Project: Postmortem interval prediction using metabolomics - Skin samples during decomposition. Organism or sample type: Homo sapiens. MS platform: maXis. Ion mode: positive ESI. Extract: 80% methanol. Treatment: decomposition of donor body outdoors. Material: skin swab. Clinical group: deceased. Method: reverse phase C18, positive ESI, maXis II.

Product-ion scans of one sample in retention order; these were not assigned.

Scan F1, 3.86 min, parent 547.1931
{"productMz": [233.0751,335.1369,335.1870,337.1037,338.0544,338.1062],
 "rel_int": [11,4,13,100,4,15]}

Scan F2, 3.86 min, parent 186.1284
{"productMz": [99.0644,121.0677,125.0916,127.0947,145.1048,151.0542,163.0977,163.1154,164.1126,167.1095,168.1390,181.0447,181.1214,183.1279,186.1280],
 "rel_int": [24,7,16,32,19,21,43,75,11,21,25,28,19,23,100]}

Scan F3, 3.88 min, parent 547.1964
{"productMz": [233.0750,337.0396,337.1050,338.1083],
 "rel_int": [13,8,100,17]}

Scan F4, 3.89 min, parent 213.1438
{"productMz": [91.0511,97.0617,123.0454,125.0611,135.1070,137.1270,149.0609,150.0267,150.0448,150.0615,161.9944,170.8806,176.1483,185.0494,193.0180,194.1648,195.1437,211.1455,213.1468],
 "rel_int": [8,14,14,10,15,17,20,18,10,9,13,7,12,13,7,9,9,11,100]}

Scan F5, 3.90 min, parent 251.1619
{"productMz": [83.0885,93.0707,169.0718,169.1200,191.0879,191.1136,193.0575,215.0254,247.0872,248.7920,249.1281,251.1615],
 "rel_int": [7,6,8,4,5,3,3,3,5,3,3,100]}

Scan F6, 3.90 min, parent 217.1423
{"productMz": [93.0712,95.0828,105.0264,107.0828,111.0860,131.9709,135.1266,139.0795,153.1220,154.1229,199.1079,199.1712,217.1409],
 "rel_int": [16,10,16,15,11,15,13,9,8,12,5,8,100]}

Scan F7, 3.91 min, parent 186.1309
{"productMz": [107.0495,107.9549,127.0836,145.1091,151.1166,157.1235,160.9773,161.9331,163.0639,163.1125,167.1107,167.1398,181.1127,181.9280,182.1267],
 "rel_int": [17,31,37,35,34,31,20,21,22,100,48,53,24,33,31]}

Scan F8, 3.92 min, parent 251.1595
{"productMz": [123.0368,153.0879,163.0402,170.1595,189.0386,191.0997,199.0412,217.1622,220.1019,222.0581,233.1458,234.0664,234.1390,235.1741,251.1591],
 "rel_int": [11,5,6,7,9,3,4,6,3,5,6,7,8,5,100]}

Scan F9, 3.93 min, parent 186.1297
{"productMz": [97.0427,122.1374,128.0863,163.1114,164.1246,167.0951,169.0479,169.1105,180.0206,181.0911,181.1228,186.1270],
 "rel_int": [17,10,19,90,25,23,22,17,14,23,87,100]}

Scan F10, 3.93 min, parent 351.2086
{"productMz": [91.0563,105.0545,125.0831,135.1218,136.1269,165.0879,167.0767,173.1336,181.0850,192.0761,205.1219,211.0710,223.0159,233.0756,233.1107,235.1118,251.0898,253.1422,269.0272,275.1306,299.1806,312.0445,315.1700,329.0212,331.1760,335.2227,349.2023,351.2117],
 "rel_int": [7,5,7,6,10,6,7,6,6,6,5,6,5,8,7,7,5,5,6,5,5,7,6,6,7,6,40,100]}

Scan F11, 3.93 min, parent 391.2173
{"productMz": [123.0805,135.1148,149.0271,157.0629,171.1201,175.0350,183.0957,199.1092,209.0950,213.1128,217.1411,225.0865,231.1227,232.1212,232.2124,233.0853,239.0638,245.1336,258.0689,321.1561,355.2135,357.1328,373.0673,373.2221,374.2164,375.2303,389.1862,389.2162],
 "rel_int": [9,12,9,9,10,11,14,9,10,9,19,10,21,13,11,10,9,62,9,9,38,9,9,100,45,15,30,13]}

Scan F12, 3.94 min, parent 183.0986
{"productMz": [97.0684,107.0813,131.9525,160.9705,165.0894,183.0977],
 "rel_int": [10,12,11,16,12,100]}

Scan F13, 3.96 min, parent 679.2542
{"productMz": [337.0241,337.0989,338.0996,339.1067,363.1769,365.1344,365.1967,366.1381,367.1367],
 "rel_int": [7,47,10,4,9,100,4,19,7]}

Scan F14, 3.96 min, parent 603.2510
{"productMz": [261.1070,365.1325,366.0869,366.1330,367.1366],
 "rel_int": [11,100,5,17,5]}

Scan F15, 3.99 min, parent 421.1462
{"productMz": [95.0760,129.0903,161.1005,162.9753,163.0344,175.1084,179.0630,193.1243,209.0684,212.0624,223.1006,224.1391,231.1336,233.0715,233.1270,239.0765,249.0761,261.1106,277.1033,289.1450,321.1736,350.1855,377.2025,381.1979,383.1475,387.1874,419.2385,421.1413],
 "rel_int": [4,5,5,3,3,3,6,7,3,3,4,4,4,5,3,6,3,4,4,3,4,3,4,3,6,3,23,100]}

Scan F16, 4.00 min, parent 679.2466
{"productMz": [337.1041,338.1099,363.1631,365.1372,365.1854,366.1331],
 "rel_int": [67,10,4,100,7,29]}

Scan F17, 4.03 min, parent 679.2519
{"productMz": [95.0835,99.0397,117.0139,123.0394,167.0751,205.0273,223.1215,233.1250,239.0419,265.1615,296.0432,333.1531,335.1890,337.1043,338.1069,363.1745,365.1358,365.2012,366.1381,379.2071,437.2036,525.2164],
 "rel_int": [5,4,4,5,9,4,4,5,4,5,4,5,5,47,6,5,100,5,26,4,4,4]}

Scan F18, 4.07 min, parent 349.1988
{"productMz": [99.0836,105.0279,125.0795,127.0764,149.0650,149.1380,151.0836,167.1084,183.0161,210.0619,211.1334,227.1509,249.1185,263.0702,265.1457,275.1942,287.1952,293.2221,302.0701,311.2249,313.0979,313.1935,315.1620,330.2705,333.1752,347.1689,347.1901,349.1995],
 "rel_int": [2,2,3,4,3,3,3,3,2,3,2,2,2,2,3,3,3,3,2,2,2,2,2,2,4,3,2,100]}

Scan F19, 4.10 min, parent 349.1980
{"productMz": [93.0693,101.0522,105.0377,109.1015,111.0762,119.0794,149.0626,163.0770,166.0939,183.1031,189.1140,199.0840,209.0644,209.1117,211.0858,219.0746,239.1262,241.2009,245.0521,249.0962,257.0528,269.1897,279.1418,291.1687,305.2285,311.2308,347.1929,349.1998],
 "rel_int": [5,7,6,7,5,4,6,6,5,8,5,5,6,8,4,5,6,5,5,4,5,8,5,4,5,5,7,100]}

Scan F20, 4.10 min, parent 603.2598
{"productMz": [261.1100,262.1142,365.1328,366.1386,367.2040],
 "rel_int": [33,7,100,20,5]}

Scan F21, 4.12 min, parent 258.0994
{"productMz": [105.0088,105.0367,106.0368,107.0432,117.0853,118.1001,139.0748,147.0305,155.1078,160.9730,163.0726,164.0794,177.0753,179.0016,189.0113,189.0421,191.0616,196.9543,197.0039,197.9981,209.0706,214.2249,215.0172,216.0300,231.0859,239.1345,249.0807,255.0474],
 "rel_int": [12,35,10,12,31,11,13,13,15,27,100,69,18,41,19,19,31,24,29,16,14,11,96,13,13,14,14,11]}

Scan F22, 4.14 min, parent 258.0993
{"productMz": [95.0845,103.0715,105.0314,106.0348,117.0855,163.0321,163.0766,164.0364,164.0803,171.0212,178.9993,180.0085,181.0567,191.0666,197.9988,205.1583,215.0270,219.0456,221.1454,223.1747,223.2061,225.1324,239.1281,240.1017,240.1281,240.1916,241.0567,242.1943],
 "rel_int": [38,45,44,65,75,51,100,48,100,33,65,27,36,40,15,36,48,18,33,26,33,29,95,26,82,70,36,49]}

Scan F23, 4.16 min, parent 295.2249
{"productMz": [95.0839,97.0994,99.0815,107.0883,125.0643,125.0940,133.0944,135.0868,141.1219,150.1092,159.1263,163.1084,165.1203,171.0855,171.1019,177.0070,189.0161,189.0862,189.1116,193.0883,215.0301,255.0983,276.1777,277.0700,277.2132,278.1718,278.2136,285.0578],
 "rel_int": [24,19,46,23,24,24,17,21,21,22,19,25,18,19,28,26,17,21,46,18,17,21,19,18,100,27,32,18]}

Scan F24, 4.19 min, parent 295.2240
{"productMz": [83.0909,105.0321,133.0681,145.0855,147.0768,151.0828,152.0684,157.1117,160.8148,178.9868,179.1456,185.1363,191.1089,194.1559,207.1452,215.1500,241.1042,243.0622,254.0855,259.2073,273.0753,277.1612,277.2112,278.1905,278.2272,279.1900,293.1380,293.2180],
 "rel_int": [47,39,48,35,50,32,58,54,40,54,31,44,45,40,41,40,32,47,51,38,38,37,100,35,99,41,70,40]}

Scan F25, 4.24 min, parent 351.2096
{"productMz": [133.8206,149.0836,161.1113,173.1043,189.1118,193.1221,195.1009,217.0734,230.9536,233.1172,236.1345,237.0992,244.0836,252.1702,260.1990,283.0485,293.1791,296.0154,313.0166,314.1284,315.2350,331.2234,334.2068,347.1856,349.1183,349.1584,349.1942,351.2097],
 "rel_int": [13,14,10,11,10,20,10,9,15,9,8,8,10,9,8,10,10,10,8,11,8,9,11,10,10,42,60,100]}

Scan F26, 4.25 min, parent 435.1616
{"productMz": [145.0804,196.0812,210.0685,221.1111,233.0805,235.1185,249.1039,261.1018,262.0948,265.0785,271.1533,274.1583,277.1287,285.0401,293.1860,313.1288,317.1376,375.1235,377.1452,377.1738,387.2029,401.2904,416.2257,419.2414,433.1292,433.1694,433.2419,435.1622],
 "rel_int": [1,1,1,2,3,2,2,2,2,1,1,2,2,1,1,1,1,2,2,3,1,1,1,2,2,1,5,100]}

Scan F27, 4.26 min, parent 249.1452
{"productMz": [167.0459,175.1045,186.0758,191.1032,193.0864,205.1220,217.0557,218.1620,220.0553],
 "rel_int": [100,49,88,66,52,58,51,95,73]}

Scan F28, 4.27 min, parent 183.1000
{"productMz": [97.9681,109.1066,113.9627,125.9517,127.8504,141.9515,155.1412,159.9593,161.0121,165.0845,183.1040],
 "rel_int": [16,12,14,16,3,14,5,27,7,7,100]}

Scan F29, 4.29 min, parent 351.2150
{"productMz": [135.0854,136.1223,161.1222,175.2024,183.0931,197.0950,217.0858,217.1476,220.9915,225.0455,225.1481,227.1290,235.1383,247.0672,247.1363,249.1534,253.1113,261.1467,264.0575,273.1851,283.0265,305.1774,311.1608,333.2860,334.2846,349.0889,349.1701,349.2001],
 "rel_int": [22,20,18,21,17,18,27,18,17,16,21,23,18,15,24,19,17,20,20,41,22,15,18,25,20,18,52,100]}

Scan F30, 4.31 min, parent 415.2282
{"productMz": [99.1066,125.0890,135.0815,163.0820,169.0839,171.0685,189.1065,220.0694,233.0505,233.0840,235.1137,237.0725,253.0439,261.1070,265.1360,267.0446,285.1435,293.0788,317.1242,344.2167,353.0886,378.2833,381.1894,387.1382,399.2835,413.2943,413.3308,415.2314],
 "rel_int": [12,19,19,13,16,16,22,13,16,17,20,13,16,36,12,24,18,18,15,14,17,16,18,14,14,14,14,100]}

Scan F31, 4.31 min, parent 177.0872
{"productMz": [159.1003,177.0895],
 "rel_int": [16,100]}

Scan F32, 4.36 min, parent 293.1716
{"productMz": [93.0726,95.0833,96.0393,109.0652,119.0536,123.0442,166.0469,167.0323,175.1524,177.0801,183.1012,185.1118,195.1404,199.1479,213.1970,215.1268,215.1450,230.1044,231.1511,233.0727,235.1263,248.1996,257.1736,260.0747,264.1247,269.0552,277.2112,291.1944],
 "rel_int": [32,23,13,18,19,18,20,17,13,46,14,20,16,16,11,13,13,18,11,12,100,21,21,11,11,21,42,14]}

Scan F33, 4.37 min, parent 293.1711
{"productMz": [91.0555,93.0486,95.0394,99.0350,99.1234,109.0943,119.0527,137.0372,155.0831,175.1002,176.0845,177.0901,201.1565,209.1094,223.1091,231.1048,235.0910,235.1273,236.1232,247.1891,249.2235,253.0049,259.2083,275.1718,277.1775,277.2080,291.1906,293.1695],
 "rel_int": [16,16,13,12,18,11,12,12,14,15,19,12,10,9,11,14,27,36,11,8,10,13,16,18,11,11,18,100]}

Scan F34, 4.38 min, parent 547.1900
{"productMz": [233.0782,337.0176,337.1053,338.1060,339.1065],
 "rel_int": [15,4,100,14,7]}

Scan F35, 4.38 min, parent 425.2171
{"productMz": [112.0716,159.1210,160.0777,165.0939,183.1113,189.1030,211.0754,213.1005,225.0840,237.1219,238.9985,253.0914,265.0374,267.1682,269.1349,277.1133,277.2116,281.1857,285.0708,289.1187,325.1628,349.1770,350.2037,365.1387,405.2197,423.0074,423.2012,423.2202],
 "rel_int": [53,66,55,100,53,47,46,59,59,58,51,50,43,55,45,48,48,48,43,47,49,45,52,56,49,46,86,92]}

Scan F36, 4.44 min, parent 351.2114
{"productMz": [99.0458,105.0370,125.0873,140.0718,165.9971,189.1816,199.0983,209.1064,213.0717,215.0194,221.0238,221.1189,221.1537,235.1015,252.1322,273.1201,283.1461,287.0963,291.1615,306.1114,315.2484,324.0222,331.1679,341.2444,348.8582,349.1984,349.2754,351.2106],
 "rel_int": [5,3,4,3,4,3,3,7,4,4,5,5,3,3,5,5,4,3,6,4,4,3,4,5,3,33,5,100]}

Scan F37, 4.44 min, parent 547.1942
{"productMz": [233.0799,267.0579,277.1896,337.1030,338.1071],
 "rel_int": [24,5,5,100,20]}

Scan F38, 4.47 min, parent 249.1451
{"productMz": [121.1056,142.9374,217.0614,247.0683,249.1475],
 "rel_int": [7,12,10,5,100]}

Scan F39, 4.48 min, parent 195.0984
{"productMz": [105.0708,107.0489,123.0291,136.1223,139.0458,195.1017],
 "rel_int": [20,13,14,23,17,100]}

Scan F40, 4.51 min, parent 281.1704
{"productMz": [91.0445,95.0459,97.1036,115.0751,125.1368,137.1267,151.1458,163.0755,165.0754,167.0774,167.1443,177.1538,184.1323,191.1384,191.1878,211.0374,211.1405,225.0820,233.1491,245.2250,262.1045,263.2484,264.1284,264.2277,265.1421,265.2457,279.1428,281.1735],
 "rel_int": [7,6,16,6,4,4,5,8,5,5,5,3,2,6,6,5,7,8,6,4,4,5,3,8,5,4,5,100]}

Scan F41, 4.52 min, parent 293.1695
{"productMz": [111.0755,131.0852,139.1021,143.1030,151.0728,163.1105,165.0871,166.1302,177.1325,183.0960,187.1181,197.0174,207.1761,223.1138,225.0476,233.0830,235.0901,245.0480,249.1127,251.1288,256.0634,275.2122,277.1851,283.0309,289.0060,291.1352,291.2000,293.1734],
 "rel_int": [16,14,15,17,12,15,34,18,19,53,17,19,11,13,10,20,14,18,11,12,17,14,34,11,15,15,19,100]}

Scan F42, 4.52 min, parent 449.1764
{"productMz": [84.0767,98.1039,171.1012,175.1141,180.0979,190.0799,193.1249,209.0736,213.1361,227.1225,233.0821,233.1267,234.0790,241.1471,245.1344,246.1449,259.1544,261.1071,333.0888,337.1078,339.0244,391.2165,397.2608,429.2346,429.2780,447.2430,447.2697,449.1775],
 "rel_int": [6,7,5,6,7,6,5,6,7,9,17,8,5,20,11,9,9,6,7,8,7,6,6,12,7,21,10,100]}

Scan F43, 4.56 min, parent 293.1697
{"productMz": [93.0764,95.0881,97.0684,109.0634,127.1130,151.1089,165.0911,171.1144,179.0856,183.1043,195.1429,197.0200,206.0803,216.1296,230.0850,235.1264,236.1354,259.0938,275.0759,275.1813,275.2045,276.8138,277.2093,285.0768,287.0644,289.0572,291.1279,291.1879],
 "rel_int": [64,46,49,31,55,29,80,30,26,51,34,34,39,40,34,25,35,17,22,72,60,21,100,31,16,44,29,14]}

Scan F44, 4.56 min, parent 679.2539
{"productMz": [337.0306,337.1055,338.1041,365.0511,365.1339,366.1363,367.1445],
 "rel_int": [5,58,16,9,100,27,4]}

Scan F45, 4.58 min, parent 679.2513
{"productMz": [337.1030,338.1108,363.1821,365.0662,365.1343,366.1351],
 "rel_int": [39,12,5,5,100,28]}

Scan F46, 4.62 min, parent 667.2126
{"productMz": [335.2034,337.1058,338.1072,349.1851,353.0293,353.0969,354.1057,365.1122],
 "rel_int": [5,59,8,4,5,100,15,4]}

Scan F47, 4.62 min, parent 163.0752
{"productMz": [105.0333,107.0249,123.0832,163.0732],
 "rel_int": [41,4,15,100]}

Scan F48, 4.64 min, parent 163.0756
{"productMz": [89.0468,105.0318,106.0370,153.1694,163.0789],
 "rel_int": [11,70,20,9,100]}

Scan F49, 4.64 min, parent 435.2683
{"productMz": [91.0545,119.0577,209.0812,227.1034,233.0658,233.0841,233.0997,234.1018,235.1331,245.1352,255.0847,258.1468,261.1161,291.1400,319.1822,334.2012,361.2055,364.1746,375.2395,377.2121,414.8784,415.2635,417.2314,417.2807,433.0201,433.0463,433.2046,433.2570],
 "rel_int": [12,17,12,12,12,12,12,13,14,32,15,13,16,15,40,17,16,12,12,14,14,12,13,24,12,17,34,100]}

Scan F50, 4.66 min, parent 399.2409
{"productMz": [96.9842,99.0410,127.1146,135.0981,149.0603,155.0978,156.1010,171.0948,189.1135,193.0993,193.1154,200.1985,205.1068,227.1210,239.1301,265.1710,279.1112,287.1297,300.2264,319.0454,333.1994,347.2358,359.1816,363.2130,365.1170,380.2685,397.2783,399.2429],
 "rel_int": [16,17,15,18,17,15,15,17,44,18,21,13,14,25,16,15,14,15,15,21,19,15,17,15,17,17,20,100]}

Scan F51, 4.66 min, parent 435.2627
{"productMz": [163.0673,187.0186,193.1175,209.0807,217.0796,217.1237,220.1112,229.1358,233.0806,235.0886,237.1274,267.1570,275.1314,286.1709,293.2037,317.1810,335.1383,351.1351,351.1898,366.1505,385.2043,393.2226,415.2244,418.2054,419.1700,433.1827,433.2279,433.2668],
 "rel_int": [21,23,19,18,23,22,17,18,24,19,18,18,31,17,24,24,28,19,19,19,19,17,18,24,26,23,47,100]}
